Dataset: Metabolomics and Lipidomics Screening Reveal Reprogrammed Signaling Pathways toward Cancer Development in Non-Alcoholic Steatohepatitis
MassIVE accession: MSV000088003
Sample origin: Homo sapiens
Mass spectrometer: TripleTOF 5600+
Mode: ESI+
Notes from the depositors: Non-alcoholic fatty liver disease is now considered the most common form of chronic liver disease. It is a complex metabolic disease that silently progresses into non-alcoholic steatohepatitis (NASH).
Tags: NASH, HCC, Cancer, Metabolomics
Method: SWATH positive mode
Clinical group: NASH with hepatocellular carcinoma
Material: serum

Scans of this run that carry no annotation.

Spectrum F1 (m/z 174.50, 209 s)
56.049	9
59.050	11
67.056	10
70.065	22
73.066	11
77.038	15
84.044	9
84.081	37
85.028	9
91.054	45
93.069	8
95.050	21
115.053	9
118.087	11
119.050	33
123.045	30
126.031	11
128.064	8
130.060	8
135.105	8
136.076	55
137.047	11
141.041	15
147.047	13
149.023	18
152.010	11
156.083	8
157.100	23
162.113	56
163.042	13
163.115	9
165.053	28
169.037	49
170.098	9
171.114	100
172.118	11

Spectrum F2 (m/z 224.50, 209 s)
55.053	16
57.069	24
69.069	22
70.065	46
71.053	25
77.038	24
79.053	16
80.946	14
91.052	23
93.068	25
95.085	16
111.115	28
113.034	15
119.083	20
121.028	14
129.069	35
137.094	15
142.084	36
145.101	20
149.023	62
153.124	14
155.075	13
157.093	15
159.068	13
165.061	19
169.038	23
176.065	15
177.126	32
191.000	24
203.053	40
203.144	17
205.159	100
207.036	14
217.190	17
219.175	21
220.183	20

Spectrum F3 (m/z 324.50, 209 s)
59.059	19
80.947	27
112.894	24
132.100	25
135.002	20
142.939	20
159.028	73
164.920	37
165.052	21
174.995	22
176.063	64
182.078	21
187.054	20
192.040	30
196.866	19
197.927	34
199.169	36
203.053	100
219.032	19
226.046	62
227.157	22
234.984	21
242.019	25
245.147	30
255.188	20
267.066	37
270.956	19
280.958	21
283.048	20
293.867	31
301.141	48
309.212	30
310.112	22
313.157	22
317.121	32
319.270	26

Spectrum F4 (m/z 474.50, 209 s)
112.895	6
147.064	25
149.046	14
196.867	6
207.033	16
208.033	10
209.027	7
214.837	6
221.085	40
222.085	7
223.074	10
226.044	13
242.022	6
281.050	24
282.053	7
295.102	19
296.099	8
297.097	9
338.910	8
341.017	100
342.018	35
343.013	25
344.017	7
355.065	7
359.014	12
369.119	24
370.125	18
371.120	6
429.088	64
430.087	17
431.084	27
445.116	54
446.122	25
447.115	13
459.181	10
462.147	10

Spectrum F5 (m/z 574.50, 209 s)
112.894	41
114.894	15
147.068	23
196.871	28
207.027	38
221.084	60
222.087	24
223.078	21
242.019	23
256.824	32
281.048	25
286.926	21
295.102	30
308.949	18
338.799	18
340.800	18
354.910	19
355.091	19
370.123	49
390.826	20
406.701	25
415.866	20
421.915	15
460.684	21
460.823	21
522.862	23
525.954	29
533.181	40
540.422	17
550.237	18
551.205	35
552.224	100
553.232	53
555.926	24
561.179	24
568.584	24

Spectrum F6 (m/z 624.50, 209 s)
147.067	6
149.048	5
221.086	17
222.087	4
223.075	3
266.998	8
268.000	4
281.052	15
282.052	5
355.069	60
356.073	24
357.073	14
368.874	5
400.988	5
402.995	6
447.001	3
489.052	4
577.122	3
597.167	3
610.182	100
611.188	39
611.721	3
612.186	42
613.184	17
614.188	6
615.196	3
616.102	3

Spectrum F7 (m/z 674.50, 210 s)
112.896	49
114.894	41
147.061	20
219.030	47
221.042	20
221.083	25
222.094	22
280.092	28
281.053	50
341.024	61
342.037	28
355.071	44
357.103	50
367.969	25
384.771	19
401.005	20
422.882	27
429.093	100
431.088	41
440.738	21
469.899	21
529.951	38
532.689	46
538.605	23
544.623	39
558.670	23
590.624	24
604.724	24
612.801	24
616.846	41
646.154	25
652.724	34
654.787	34
656.208	51
656.704	34
672.325	26

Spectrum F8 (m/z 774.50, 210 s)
114.893	16
192.043	4
221.084	18
242.017	5
281.043	8
282.044	12
355.070	14
366.859	6
403.835	12
415.020	28
503.124	22
522.594	11
528.785	11
536.729	7
554.851	11
560.604	15
578.556	11
583.756	15
620.555	8
622.527	8
622.562	4
670.554	12
680.505	8
717.696	12
736.596	17
738.475	8
755.729	8
756.618	4
758.215	60
759.222	100
760.198	21
760.255	21
761.226	34
762.213	13
771.644	9
772.276	13

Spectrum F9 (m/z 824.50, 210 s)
112.896	87
114.890	69
219.025	100
220.036	30
221.084	30
286.780	34
355.059	63
420.660	28
520.623	31
580.550	49
580.870	49
596.529	50
623.799	50
646.872	51
694.751	18
696.490	71
696.777	18
704.517	54
719.777	82
758.457	74
760.594	56
761.961	37
762.531	74
768.536	19
769.707	37
772.448	19
780.737	56
790.387	57
791.825	19
796.820	76
798.631	76
800.423	57
802.374	19
810.548	19
810.745	77
812.373	77

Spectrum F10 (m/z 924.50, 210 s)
112.894	45
114.891	32
207.026	9
222.974	13
341.025	17
357.074	11
415.034	6
429.091	50
666.694	31
682.772	8
696.736	32
705.697	32
715.772	16
779.628	17
790.573	17
816.550	9
817.724	34
848.692	9
854.845	35
858.566	18
872.738	9
876.706	9
897.189	9
904.245	36
906.241	27
907.252	73
907.295	18
907.608	72
908.253	36
908.885	27
909.272	45
915.513	27
915.624	9
916.278	36
922.019	100
922.302	9

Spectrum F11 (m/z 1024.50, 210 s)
112.892	19
175.001	15
219.027	15
221.026	11
800.427	14
844.369	7
862.319	15
895.920	7
926.609	15
941.179	31
965.571	16
966.620	8
978.706	47
982.536	8
987.544	24
988.485	24
993.656	31
995.228	24
995.571	39
1000.555	24
1001.797	24
1004.192	24
1004.272	24
1004.758	24
1006.003	8
1006.509	16
1008.248	16
1009.621	16
1010.707	16
1011.560	100
1012.059	8
1015.341	24
1015.593	24
1016.507	16
1016.926	24

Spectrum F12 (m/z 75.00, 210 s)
51.022	4
53.002	13
53.037	3
55.054	9
59.050	100
60.044	40
61.029	10
61.038	9
65.037	6
69.043	18
70.063	5
72.078	3
73.063	6

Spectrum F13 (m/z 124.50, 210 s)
51.024	10
55.030	19
55.055	24
56.050	20
57.058	19
58.066	55
59.050	46
59.073	10
65.039	31
67.056	13
69.070	37
70.066	40
71.051	8
72.082	12
73.066	21
77.039	27
79.055	17
80.054	11
81.070	11
82.041	13
84.046	36
85.065	8
86.062	8
86.097	100
91.055	23
94.039	8
107.075	11
109.013	9
110.037	17
114.068	21
115.053	8
116.072	10
118.087	86
119.038	25
121.028	18
122.097	10

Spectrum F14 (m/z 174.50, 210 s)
56.050	10
59.050	13
67.053	10
69.069	11
70.065	18
77.039	11
81.070	10
84.081	43
91.054	38
95.051	17
103.040	9
107.049	10
115.055	10
118.086	9
119.050	24
123.044	33
125.106	16
128.063	9
130.089	11
135.111	10
136.076	63
137.047	13
137.083	9
141.042	14
147.045	10
149.025	23
152.010	13
157.095	31
162.114	48
163.041	14
163.119	10
165.055	32
169.038	45
170.100	10
171.114	100
172.118	14

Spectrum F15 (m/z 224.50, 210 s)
69.070	16
70.065	15
71.054	12
77.038	9
79.055	10
91.053	10
113.035	10
121.026	12
128.061	12
129.071	20
133.103	11
139.039	9
142.086	26
145.101	16
149.020	55
158.026	10
159.066	11
169.038	11
171.113	9
176.065	10
177.125	13
191.010	11
202.118	13
203.052	37
203.141	9
205.158	100
206.163	15
207.030	9
207.172	17
209.156	10
214.089	10
217.111	10
217.165	11
217.190	12
219.175	27
220.182	33

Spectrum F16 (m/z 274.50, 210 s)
57.069	4
80.946	3
104.106	5
121.025	4
137.045	3
149.022	100
150.025	14
154.092	3
159.026	3
203.051	5
205.084	13
212.997	5
216.036	3
221.014	4
226.043	8
229.213	4
235.205	3
251.196	3
258.109	7
259.201	4

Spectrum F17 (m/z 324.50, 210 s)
80.947	57
96.920	34
98.981	37
111.114	33
112.894	37
131.082	22
132.101	35
134.998	25
159.025	58
159.078	20
164.919	68
174.993	22
176.065	85
179.107	22
180.894	27
182.075	23
192.039	25
196.865	23
197.126	30
197.927	39
199.169	24
203.049	100
223.067	23
224.057	21
226.042	41
234.980	33
242.019	29
262.031	25
286.926	26
287.218	21
299.160	21
301.135	25
306.867	24
307.239	22
313.283	20
321.287	21

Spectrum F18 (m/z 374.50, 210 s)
73.047	21
129.053	5
147.067	5
149.025	26
150.033	3
163.060	4
164.921	5
176.066	12
180.894	5
192.041	4
196.867	5
199.926	6
203.054	13
204.065	4
207.032	10
226.048	11
242.019	5
250.970	18
251.967	5
252.969	5
259.188	5
265.020	5
267.001	70
267.999	21
268.996	18
281.053	17
282.052	3
285.010	5
286.008	3
351.934	8
355.072	100
356.074	37
357.067	27
358.065	7
371.101	51
372.100	27

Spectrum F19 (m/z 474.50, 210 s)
73.047	9
147.067	27
149.047	11
180.894	7
207.034	21
208.038	11
221.087	31
222.085	7
223.078	10
281.056	19
282.057	8
285.009	8
295.104	20
296.103	11
297.101	7
324.991	16
341.019	100
342.019	34
343.018	18
344.024	9
359.025	7
369.125	20
370.126	16
371.114	11
429.091	63
430.091	27
431.091	24
432.079	7
443.160	8
445.122	89
446.127	41
447.122	28
448.130	15
459.178	14
460.175	13
462.154	15

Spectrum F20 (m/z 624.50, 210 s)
112.893	6
147.062	6
176.064	5
219.026	5
221.086	35
222.079	6
242.014	4
266.999	19
268.008	4
281.053	25
282.050	4
285.015	4
295.109	4
355.069	94
356.072	40
357.069	23
358.065	4
372.102	5
400.984	14
415.035	9
416.035	5
429.072	4
489.058	4
512.886	4
517.971	4
572.712	4
574.728	4
577.119	4
605.623	4
610.186	100
611.184	71
612.179	56
613.195	23
614.172	12
615.193	4
617.146	4

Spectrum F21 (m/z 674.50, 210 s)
112.898	18
203.052	12
207.013	9
207.031	26
208.027	12
219.026	22
221.083	31
222.081	19
226.039	9
242.015	16
281.060	10
295.099	11
296.805	11
322.843	15
341.017	68
343.017	19
355.066	47
356.070	8
369.139	8
371.079	20
388.722	8
401.919	8
416.721	26
418.964	9
429.088	100
430.077	65
431.091	44
470.777	41
478.926	9
546.631	15
557.818	20
563.090	15
564.727	15
624.889	10
662.514	21
663.815	21

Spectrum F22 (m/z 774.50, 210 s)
86.102	5
96.916	11
98.916	7
112.893	24
114.892	27
204.054	8
219.026	14
221.017	6
221.080	10
242.012	9
281.052	26
283.042	7
328.757	5
356.065	5
400.979	6
415.027	18
429.081	27
430.100	9
488.658	10
503.092	23
525.956	10
546.608	13
562.913	14
590.926	11
591.894	11
604.553	14
613.849	11
699.765	15
723.711	8
758.228	100
758.537	12
759.202	14
759.255	20
760.187	16
763.210	44
772.765	8

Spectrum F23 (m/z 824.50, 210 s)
112.900	54
114.894	50
242.024	24
286.940	27
355.068	62
406.675	24
438.857	33
548.862	37
592.626	38
622.568	39
634.521	69
666.518	40
670.454	41
696.480	62
698.477	31
701.285	41
736.771	42
756.413	43
756.730	43
770.894	33
772.437	71
773.715	98
788.580	44
791.752	33
805.773	56
806.551	100
812.379	45
813.633	45
814.064	33
814.411	67
814.459	33
815.588	34
816.372	50
818.349	45
818.389	34
822.645	34

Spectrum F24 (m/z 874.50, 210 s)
112.896	16
114.899	4
175.003	5
219.028	17
365.915	7
579.532	18
580.539	37
607.568	9
636.932	10
680.522	30
694.724	40
708.497	40
724.471	20
767.744	32
782.453	21
784.722	21
792.539	32
803.293	11
810.410	32
836.536	44
837.561	33
851.808	44
854.642	67
856.678	100
857.435	11
865.696	22
870.777	34

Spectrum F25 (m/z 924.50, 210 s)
112.896	15
114.891	18
175.007	4
222.985	8
226.051	13
281.056	21
736.487	30
782.445	31
795.607	40
818.321	32
820.568	32
832.387	24
839.647	8
853.503	25
861.314	33
868.449	17
874.540	8
875.718	25
881.617	100
891.722	25
894.657	25
901.579	34
901.664	17
906.277	59
906.505	34
907.083	17
907.280	38
908.261	25
908.627	8
909.262	34
910.231	76
918.890	9
922.006	77

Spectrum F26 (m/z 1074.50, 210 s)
112.897	39
114.892	4
116.892	12
219.017	11
736.487	42
878.818	23
999.159	36
1005.092	24
1027.404	49
1036.454	37
1046.682	37
1050.610	25
1052.414	25
1053.709	50
1054.303	50
1056.289	12
1056.427	100
1058.480	50
1059.748	50
1071.388	38

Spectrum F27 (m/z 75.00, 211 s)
53.000	13
53.037	9
55.053	10
56.048	4
57.032	4
57.057	7
58.067	3
59.049	100
60.043	52
61.037	29
65.037	6
67.053	3
69.043	17
69.066	5
70.064	6
72.043	5
73.064	5

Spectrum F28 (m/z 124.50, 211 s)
51.024	8
55.026	13
55.055	14
56.049	20
57.060	11
58.065	62
59.049	32
59.072	18
60.046	15
61.032	9
65.039	30
67.054	13
69.069	31
70.065	38
72.081	8
73.065	21
77.039	22
79.053	15
81.070	10
82.040	10
84.045	34
86.060	11
86.097	100
87.100	11
91.055	27
93.034	8
93.063	10
94.041	9
107.082	8
108.079	8
110.036	11
114.067	18
117.069	8
118.087	72
119.036	22
121.029	16

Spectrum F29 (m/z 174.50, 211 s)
55.053	9
56.049	10
69.068	10
70.064	14
73.063	8
77.037	14
81.070	8
84.080	36
91.053	31
93.066	7
95.048	17
103.037	8
117.069	7
118.084	15
119.047	27
123.042	32
125.106	13
127.047	6
128.062	8
130.086	11
136.074	59
137.044	6
141.039	18
143.117	8
147.044	11
149.022	25
152.008	9
157.094	20
158.094	7
161.093	8
162.111	45
163.037	15
165.054	30
169.034	41
171.112	100
172.116	11

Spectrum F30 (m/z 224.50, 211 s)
57.068	12
69.068	16
70.064	15
80.947	11
111.114	11
113.034	16
129.067	24
135.114	17
140.998	14
142.084	27
145.099	16
149.022	54
159.063	21
161.095	11
169.034	26
171.115	12
175.144	12
176.063	12
177.055	13
177.127	12
191.017	12
202.118	18
203.050	52
203.144	12
204.059	25
205.158	100
206.161	14
207.170	12
209.156	17
214.086	15
215.137	11
217.105	13
217.178	24
219.172	34
220.180	47
221.182	13

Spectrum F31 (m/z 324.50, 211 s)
80.947	26
111.116	32
112.898	28
114.893	18
132.104	27
135.011	31
159.028	47
164.921	39
171.111	22
174.991	28
176.068	59
177.068	18
180.895	20
187.062	18
191.035	24
192.040	27
196.867	34
197.927	26
199.175	38
203.054	100
204.066	23
207.023	17
223.128	20
226.042	52
234.986	23
249.149	22
267.061	18
273.110	19
277.212	29
289.043	23
295.115	33
301.141	41
303.037	18
303.175	18
307.129	32
317.116	28

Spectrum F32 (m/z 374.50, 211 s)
73.046	9
149.023	25
164.921	4
167.034	4
176.065	8
180.893	4
191.040	5
192.042	4
196.870	5
199.924	6
203.052	13
204.061	6
207.036	4
226.047	9
242.018	5
250.969	16
251.972	8
265.023	4
267.001	51
267.998	19
268.996	14
269.993	7
279.156	4
281.052	12
282.054	4
283.047	5
285.010	5
351.931	9
354.936	5
355.071	100
356.071	28
357.068	32
358.067	7
371.101	67
371.318	5
372.103	29

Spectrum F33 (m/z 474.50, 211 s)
73.046	6
147.064	27
148.066	10
149.042	12
196.862	6
207.033	20
216.916	6
221.083	33
222.085	8
225.040	6
281.049	19
282.052	6
295.098	19
296.106	7
324.987	16
325.983	7
341.015	100
342.013	36
343.015	20
359.026	10
369.120	31
370.119	12
371.119	9
429.085	64
430.088	25
431.089	23
432.092	8
445.117	85
446.117	40
447.123	27
448.113	10
449.107	9
459.173	19
460.181	6
461.163	7
462.144	13

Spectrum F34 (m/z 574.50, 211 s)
112.894	37
114.892	46
192.032	32
219.028	34
221.079	100
222.084	50
223.083	30
224.880	23
238.845	38
240.090	28
242.016	29
254.823	25
296.104	37
348.933	23
355.071	63
357.062	23
360.776	23
366.875	30
369.114	41
376.901	42
392.878	27
414.053	25
418.918	25
426.829	26
441.915	58
444.139	33
452.809	39
459.871	26
477.302	27
510.726	28
534.197	28
542.733	65
551.220	44
552.209	43
554.193	29
564.905	66

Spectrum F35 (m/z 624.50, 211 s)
147.064	3
207.031	3
221.083	15
222.087	4
267.003	6
281.048	10
283.049	3
285.010	5
295.093	5
297.107	3
355.069	48
356.072	15
357.069	10
358.053	3
371.096	5
400.985	11
415.025	8
416.040	3
450.762	4
472.682	3
573.828	6
602.701	5
608.706	5
610.183	100
611.183	58
612.178	45
613.180	28
614.184	8
615.173	6

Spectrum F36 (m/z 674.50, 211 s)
183.097	9
219.027	17
221.082	43
226.045	10
242.023	14
282.045	14
295.094	17
296.099	13
299.075	11
312.778	12
341.019	71
342.014	12
343.012	12
346.034	9
355.061	19
356.065	34
357.062	19
389.881	23
400.739	26
402.854	13
429.089	100
430.084	62
431.090	48
454.764	11
472.878	11
489.050	22
490.010	15
508.822	11
551.518	15
647.690	13
648.661	25
655.119	17
655.470	13
658.594	17
666.190	17
672.654	13

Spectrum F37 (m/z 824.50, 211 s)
96.922	5
98.922	10
112.894	100
114.894	26
123.115	16
219.025	32
221.082	28
254.834	23
281.056	36
288.767	24
343.980	18
355.080	73
357.073	36
474.701	42
538.591	11
571.905	11
582.783	35
635.788	48
638.515	12
668.627	25
725.787	52
814.584	55
818.187	41
818.426	55

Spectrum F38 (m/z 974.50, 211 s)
96.925	7
112.895	100
114.892	23
242.019	34
283.035	48
814.399	82
854.757	21
866.465	63
897.090	86
905.089	22
946.528	100
949.797	22
950.594	88
956.712	67
957.966	44
958.968	22
959.436	89

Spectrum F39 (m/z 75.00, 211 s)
51.024	7
53.002	11
53.039	8
55.054	16
56.050	9
59.051	100
60.044	32
61.038	20
65.040	5
67.055	5
69.045	16
70.048	4
70.064	4
72.044	3
73.063	8

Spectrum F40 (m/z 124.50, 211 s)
51.022	8
53.037	9
55.026	8
55.052	27
56.049	15
57.055	10
58.064	49
59.049	28
59.070	14
61.033	8
65.008	7
65.038	29
67.054	9
69.069	36
70.064	33
72.080	12
73.063	14
77.037	20
79.053	11
83.055	9
84.043	21
86.060	13
86.096	100
87.098	7
91.053	24
94.039	10
107.061	6
109.010	11
110.034	11
114.062	9
115.053	8
116.068	9
118.086	55
119.034	25
121.029	10
121.098	6
